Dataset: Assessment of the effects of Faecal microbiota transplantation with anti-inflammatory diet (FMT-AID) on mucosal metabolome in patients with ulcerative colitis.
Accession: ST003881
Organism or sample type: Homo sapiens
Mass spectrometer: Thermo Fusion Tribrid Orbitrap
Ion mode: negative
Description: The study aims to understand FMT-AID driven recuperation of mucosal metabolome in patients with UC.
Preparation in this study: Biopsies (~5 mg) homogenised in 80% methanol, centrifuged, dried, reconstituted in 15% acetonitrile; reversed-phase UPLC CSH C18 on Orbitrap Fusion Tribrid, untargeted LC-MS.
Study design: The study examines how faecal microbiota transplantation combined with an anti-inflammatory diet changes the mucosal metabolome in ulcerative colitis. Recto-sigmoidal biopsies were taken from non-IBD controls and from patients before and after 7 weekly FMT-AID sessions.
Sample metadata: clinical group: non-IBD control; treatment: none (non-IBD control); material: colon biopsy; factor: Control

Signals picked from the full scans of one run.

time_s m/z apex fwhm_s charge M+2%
630 303.200 2.4e4 75 - -
630 540.331 2.2e4 32 - -
630 311.159 2.1e4 48 - -
630 414.323 1.8e4 7 - -
630 325.173 1.8e4 52 - -
630 852.577 1.6e4 45 - -
630 453.322 1.3e4 9 - -
630 806.583 1.3e4 41 - -
630 601.326 1.3e4 66 - -
630 857.676 1.1e4 27 - -
630 724.531 1.0e4 46 - -
632 311.223 9.1e4 11 1 -
632 743.413 7.9e4 9 1 -
632 243.197 7.4e4 9 - -
632 309.175 7.0e4 75 - -
632 509.289 6.9e4 146 - -
632 394.237 5.2e4 9 - -
632 511.304 2.9e4 130 - -
632 800.545 1.7e4 41 - -
632 323.223 1.3e4 16 - -
632 289.148 1.2e4 100 - -
632 297.143 9.6e3 29 - -
632 242.176 8.7e3 20 - -
633 407.257 6.0e4 43 1 -
633 416.229 2.9e4 124 - -
633 299.223 2.2e4 14 - -
633 283.228 1.9e4 20 - -
633 129.936 1.5e4 29 - -
633 434.276 1.4e4 37 - -
633 297.162 1.4e4 28 - -
633 445.273 1.1e4 103 - -
635 305.176 6.5e4 16 1 -
635 353.216 5.3e4 73 - -
635 409.272 4.3e4 14 1 -
635 586.316 3.7e4 9 - -
635 249.153 2.4e4 128 - -
635 315.197 2.1e4 7 - -
635 331.205 2.0e4 16 - -
635 283.137 1.9e4 78 - -
635 436.291 1.4e4 27 - -
635 305.225 1.2e4 41 - -
635 269.131 1.0e4 107 - -
635 128.959 1.0e4 25 - -
635 520.377 9.6e3 9 - -
637 333.221 3.1e4 7 - -
637 653.345 2.9e4 7 - -
637 402.250 2.4e4 110 - -
637 355.322 2.1e4 14 - -
637 630.303 2.0e4 7 - -
637 311.179 1.9e4 23 - -
637 112.999 1.0e4 27 - -
637 68.996 9.8e3 55 - -
639 285.244 7.5e4 11 - -
639 391.286 7.1e4 9 - -
639 345.244 6.1e4 9 - -
639 399.231 2.4e4 110 - -
639 503.265 1.8e4 20 - -
639 550.315 1.4e4 7 - -
639 329.270 1.3e4 7 - -
639 321.211 1.0e4 32 - -
639 393.232 9.2e3 25 - -
639 245.049 8.3e3 14 - -
640 321.244 6.7e4 9 - -
640 403.262 6.3e4 108 - -
640 474.286 4.5e4 121 - -
640 360.161 4.4e4 7 - -
640 566.347 2.5e4 39 - -
640 294.183 1.8e4 61 - -
640 321.220 1.2e4 98 - -
640 539.432 1.1e4 11 - -
640 134.922 8.7e3 12 - -
640 130.961 8.6e3 23 - -
642 568.266 4.7e4 12 1 -
642 421.227 4.0e4 117 - -
642 606.303 3.8e4 9 - -
642 532.302 3.8e4 14 1 -
642 367.231 3.6e4 53 - -
642 381.247 2.9e4 59 - -
642 481.354 2.5e4 21 - -
642 325.238 2.2e4 12 - -
642 325.174 1.9e4 41 - -
642 403.164 1.6e4 9 - -
642 372.312 1.5e4 12 - -
642 479.338 1.5e4 28 - -
642 285.126 1.5e4 108 - -
642 339.188 1.4e4 59 - -
642 311.107 1.3e4 61 - -
642 339.270 8.9e3 28 - -
644 554.479 2.7e4 21 1 -
644 531.273 1.6e4 75 - -
644 600.204 1.4e4 7 - -
644 185.118 1.3e4 89 - -
644 564.240 1.2e4 9 - -
646 599.501 6.9e4 20 1 -
646 355.158 6.5e4 12 - -
646 243.197 4.5e4 9 - -
646 447.333 4.2e4 14 1 -
646 353.201 3.8e4 75 - -
646 405.174 2.0e4 9 - -
646 464.334 1.7e4 12 - -
